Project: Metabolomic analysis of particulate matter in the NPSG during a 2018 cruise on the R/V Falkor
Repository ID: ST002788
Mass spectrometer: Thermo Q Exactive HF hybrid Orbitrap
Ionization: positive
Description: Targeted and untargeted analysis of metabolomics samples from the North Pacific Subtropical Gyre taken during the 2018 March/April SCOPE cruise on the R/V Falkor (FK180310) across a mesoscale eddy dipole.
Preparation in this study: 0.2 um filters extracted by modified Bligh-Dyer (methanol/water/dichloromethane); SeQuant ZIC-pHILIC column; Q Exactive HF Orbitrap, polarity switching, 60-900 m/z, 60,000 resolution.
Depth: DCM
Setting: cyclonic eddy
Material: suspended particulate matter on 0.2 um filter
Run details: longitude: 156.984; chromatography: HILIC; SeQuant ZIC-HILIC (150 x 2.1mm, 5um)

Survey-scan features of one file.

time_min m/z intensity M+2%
4.15 222.149 7.7e4 -
4.15 354.940 5.9e4 -
4.15 366.249 5.6e4 -
4.15 200.128 5.5e4 -
4.15 317.160 5.2e4 -
4.16 180.096 8.0e4 -
4.16 243.207 6.1e4 -
4.16 84.081 6.1e4 -
4.16 283.282 5.9e4 -
4.16 244.118 5.5e4 -
4.16 391.284 5.2e4 -
4.16 212.136 4.9e4 -
4.18 137.046 1.6e5 -
4.18 149.082 5.0e4 -
4.19 168.088 5.8e4 -
4.19 239.089 5.7e4 -
4.19 235.133 4.9e4 -
4.21 147.080 6.9e4 -
4.21 339.180 6.2e4 -
4.21 172.133 5.3e4 -
4.22 140.079 5.8e4 -
4.24 126.092 6.0e4 -
4.25 247.167 7.6e4 -
4.25 309.168 6.1e4 -
4.27 295.115 5.8e4 -
4.28 120.081 2.3e5 -
4.30 415.194 5.5e4 -
4.30 336.326 5.4e4 -
4.31 158.118 1.2e5 -
4.31 188.092 7.8e4 -
4.31 406.207 5.3e4 -
4.31 338.181 5.0e4 -
4.33 94.066 2.2e5 -
4.33 146.093 8.7e4 -
4.33 214.107 6.6e4 -
4.34 166.086 3.2e5 -
4.34 195.027 9.7e4 -
4.34 256.154 6.3e4 -
4.34 218.102 4.7e4 -
4.36 149.082 6.6e4 -
4.36 102.128 5.9e4 -
4.36 392.264 5.9e4 -
4.36 359.206 5.6e4 -
4.37 174.137 1.5e5 -
4.37 476.286 5.5e4 -
4.39 464.286 4.9e4 -
4.40 98.069 9.9e4 -
4.40 128.131 9.7e4 -
4.40 140.143 6.9e4 -
4.40 385.221 6.6e4 -
4.40 427.231 6.4e4 -
4.40 288.217 5.1e4 -
4.40 111.067 5.1e4 -
4.40 182.118 4.7e4 -
4.42 71.050 6.5e4 -
4.42 105.044 6.5e4 -
4.42 345.190 6.5e4 -
4.42 127.112 6.3e4 -
4.42 200.128 5.9e4 -
4.42 366.249 5.7e4 -
4.42 317.160 5.7e4 -
4.44 363.221 6.3e4 -
4.45 343.211 5.9e4 -
4.45 313.045 5.2e4 -
4.47 119.069 6.1e4 -
4.47 205.122 5.7e4 -
4.47 221.153 5.7e4 -
4.47 359.168 5.6e4 -
4.47 143.107 5.3e4 -
4.47 107.050 5.2e4 -
4.48 192.123 1.4e5 -
4.48 401.215 5.3e4 -
4.48 110.097 4.9e4 -
4.50 174.022 8.0e4 -
4.50 232.118 5.7e4 -
4.50 118.123 5.6e4 -
4.54 83.086 5.1e4 -
4.56 256.154 5.7e4 -
4.56 336.326 5.2e4 -
4.57 172.116 7.5e4 -
4.57 137.133 4.4e4 -
4.59 216.123 6.0e4 -
4.60 338.181 6.3e4 -
4.60 239.089 6.0e4 -
4.60 227.091 5.4e4 -
4.60 243.207 5.3e4 -
4.60 454.265 4.6e4 -
4.62 97.040 5.1e4 -
4.65 111.056 1.4e5 -
4.65 309.131 6.2e4 -
4.65 140.079 5.7e4 -
4.65 181.133 5.6e4 -
4.66 125.107 1.9e5 -
4.66 112.087 1.4e5 -
4.66 122.071 1.3e5 -
4.66 103.087 1.1e5 -
4.66 113.071 9.5e4 -
4.66 167.093 7.7e4 -
4.66 116.118 6.7e4 -
4.66 161.132 5.9e4 -
